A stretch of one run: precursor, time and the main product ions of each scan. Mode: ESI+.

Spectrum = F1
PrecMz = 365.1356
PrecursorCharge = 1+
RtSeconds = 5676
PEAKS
365.1342;1000, 307.2694;106, 253.1947;103
265.0974;81, 92.9786;73, 253.0089;64
214.0589;55, 185.0342;53, 59.0462;37
80.9466;32, 333.0417;27, 333.2449;27
74.0960;27, 231.8056;20

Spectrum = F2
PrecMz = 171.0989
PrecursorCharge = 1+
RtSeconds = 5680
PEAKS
96.9384;1000, 126.9669;734, 52.9466;651
69.0333;614, 97.9386;424, 98.9500;396
94.9725;321, 93.9660;284, 73.0102;188
93.0579;160, 69.0509;90

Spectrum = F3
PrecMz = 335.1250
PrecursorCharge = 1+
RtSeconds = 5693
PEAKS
335.1243;1000, 193.0769;228, 185.9085;199
258.9904;145, 249.9217;141, 305.0381;140
69.0687;139, 64.9763;129, 90.9776;127
93.0679;123, 239.7850;112, 154.9869;100
45.0347;89, 91.0523;76

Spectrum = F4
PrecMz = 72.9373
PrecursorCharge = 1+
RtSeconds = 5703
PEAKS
45.0336;1000, 44.0495;805, 55.9344;771
72.9363;634, 44.0130;598, 43.0176;417
43.0365;363, 46.0658;167, 57.9871;88
45.1801;42, 44.1737;34

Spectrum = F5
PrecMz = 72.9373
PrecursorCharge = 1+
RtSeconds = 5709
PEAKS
55.9347;1000, 72.9368;751, 45.0340;190
44.0504;154, 43.0005;123, 57.9337;66

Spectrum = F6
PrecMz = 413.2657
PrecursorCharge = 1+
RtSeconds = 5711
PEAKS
413.2682;1000, 301.1400;579, 381.1121;175
277.7949;104, 353.8176;103, 368.8405;94
384.1459;92, 85.0996;87, 263.0651;77
310.0241;67, 136.0449;58, 339.8152;44
189.0140;40, 171.0006;31

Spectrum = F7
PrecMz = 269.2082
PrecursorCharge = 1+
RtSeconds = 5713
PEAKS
73.0386;1000, 269.2070;752, 64.9757;593
195.1387;364, 85.0996;278, 55.0510;278
184.8866;205, 97.0979;84, 71.0821;66
55.0649;39

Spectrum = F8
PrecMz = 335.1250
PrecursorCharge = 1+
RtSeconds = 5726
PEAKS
335.1251;1000, 159.1151;289, 184.9835;246
165.0693;170, 292.1086;150, 90.9789;128
178.0858;121, 222.9241;108, 131.0455;107
259.9519;65, 279.1989;26

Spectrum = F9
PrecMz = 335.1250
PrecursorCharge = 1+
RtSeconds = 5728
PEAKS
335.1241;1000, 205.0799;323, 277.1314;263
159.8755;239, 289.1817;197, 303.1609;135
303.1131;64, 117.9555;59, 213.7823;54
64.9758;24, 289.2448;12

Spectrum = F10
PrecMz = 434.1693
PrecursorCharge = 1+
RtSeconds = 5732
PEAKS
237.0791;1000, 163.0590;141, 238.0772;113
46.0650;51, 238.1052;50, 353.3460;48
220.9296;39, 281.0531;37, 135.0229;37
387.1862;36, 71.0841;36, 240.8461;29
282.3112;28, 237.0452;26

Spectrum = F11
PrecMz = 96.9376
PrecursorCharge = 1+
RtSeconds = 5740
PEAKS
41.0379;1000, 55.9445;575, 69.0453;551
41.0663;30

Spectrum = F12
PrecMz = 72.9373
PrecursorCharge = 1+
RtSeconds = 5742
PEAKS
72.9376;1000, 55.9355;631, 45.0344;562
44.0500;140, 41.0253;132, 43.0187;121
41.0395;75, 46.0654;55, 44.0130;39
57.0530;33, 56.1841;27

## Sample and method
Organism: Homo sapiens
MS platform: 6545 Q-TOF LC/MS
Data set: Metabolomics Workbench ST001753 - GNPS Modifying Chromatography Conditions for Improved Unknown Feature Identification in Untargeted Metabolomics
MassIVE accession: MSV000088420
